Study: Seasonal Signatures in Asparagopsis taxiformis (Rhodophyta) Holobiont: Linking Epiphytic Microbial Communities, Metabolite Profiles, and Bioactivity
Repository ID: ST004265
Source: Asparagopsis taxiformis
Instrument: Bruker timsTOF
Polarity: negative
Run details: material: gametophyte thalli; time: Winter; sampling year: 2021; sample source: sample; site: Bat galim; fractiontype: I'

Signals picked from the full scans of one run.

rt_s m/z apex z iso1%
417 331.193 8.3e3 - -
417 437.157 4.5e3 - -
417 381.232 3.7e3 - -
417 357.265 3.0e3 - -
421 531.273 1.4e4 1 27
422 503.240 1.1e4 - -
422 639.242 7.0e3 1 26
422 525.222 4.3e3 - -
422 689.192 3.9e3 1 30
424 555.285 9.7e5 1 29
424 481.258 1.5e5 1 25
424 199.171 9.1e4 1 12
424 277.149 8.5e4 2 31
424 577.267 4.2e4 1 29
424 278.148 9.6e3 - -
424 637.288 6.9e3 1 34
424 583.197 5.2e3 - -
424 659.270 3.1e3 - -
426 599.249 1.8e4 1 28
426 353.201 1.0e4 - -
426 505.302 7.8e3 - -
428 393.232 1.9e4 1 24
428 297.244 1.3e4 1 27
428 271.228 5.8e3 - -
429 483.273 1.9e5 1 24
429 325.185 6.4e4 1 20
431 505.255 1.7e4 1 25
431 362.237 1.6e4 - -
431 527.237 7.6e3 - -
431 397.227 6.8e3 - -
432 293.179 3.1e4 1 19
432 284.157 7.1e3 2 42
432 581.301 4.1e3 - -
434 305.216 1.3e5 1 18
434 421.227 7.0e4 1 26
434 531.318 1.4e4 1 28
434 345.209 9.0e3 - -
434 451.173 4.1e3 - -
434 443.207 3.5e3 - -
434 427.212 3.2e3 - -
436 319.232 8.6e4 1 19
436 326.271 2.7e4 1 22
436 667.212 2.3e4 1 27
436 359.224 6.7e3 1 20
436 465.188 3.2e3 - -
437 509.289 5.6e4 1 28
437 445.224 1.2e4 1 28
437 295.228 1.1e4 1 18
437 531.272 7.0e3 - -
437 457.333 4.4e3 - -
437 513.227 3.1e3 - -
441 299.260 1.3e4 1 22
442 407.230 4.1e3 2 46
443 339.200 4.5e4 1 24
445 379.193 4.2e3 - -
445 352.286 3.8e3 - -
446 225.186 7.8e3 - -
448 653.303 3.9e3 - -
449 337.206 9.8e3 - -
449 609.402 6.8e3 - -
451 653.376 8.4e4 1 32
451 713.398 5.3e4 1 38
451 675.358 2.2e4 1 34
451 523.305 1.2e4 1 39
451 699.381 1.1e4 1 38
451 697.340 9.2e3 1 33
451 313.239 5.5e3 - -
451 537.308 5.1e3 - -
451 287.223 4.1e3 - -
451 597.329 3.4e3 - -
451 735.378 3.3e3 - -
451 737.332 3.1e3 - -
452 213.186 6.0e3 - -
454 583.316 1.6e4 1 32
454 719.369 9.2e3 1 42
454 340.286 7.0e3 - -
454 479.375 4.9e3 - -
454 354.301 4.3e3 - -
457 188.940 1.5e4 - -
457 381.232 6.9e3 - -
457 400.868 3.0e3 - -
458 473.283 1.3e4 1 34
458 445.224 1.1e4 - -
460 511.304 5.1e3 - -
460 481.201 2.9e3 - -
461 297.244 2.4e4 1 23
461 313.239 9.0e3 - -
462 409.227 1.8e4 1 23
462 228.932 7.5e3 - -
462 425.258 3.8e3 - -
463 321.211 3.9e4 1 18
463 554.347 4.2e3 - -
466 623.417 4.5e4 1 40
466 645.398 8.0e3 1 37
466 402.302 7.0e3 - -
466 368.317 7.0e3 - -
466 179.056 5.4e3 - -
466 487.235 4.8e3 - -
467 299.202 6.3e4 1 23
470 334.897 4.4e3 - -
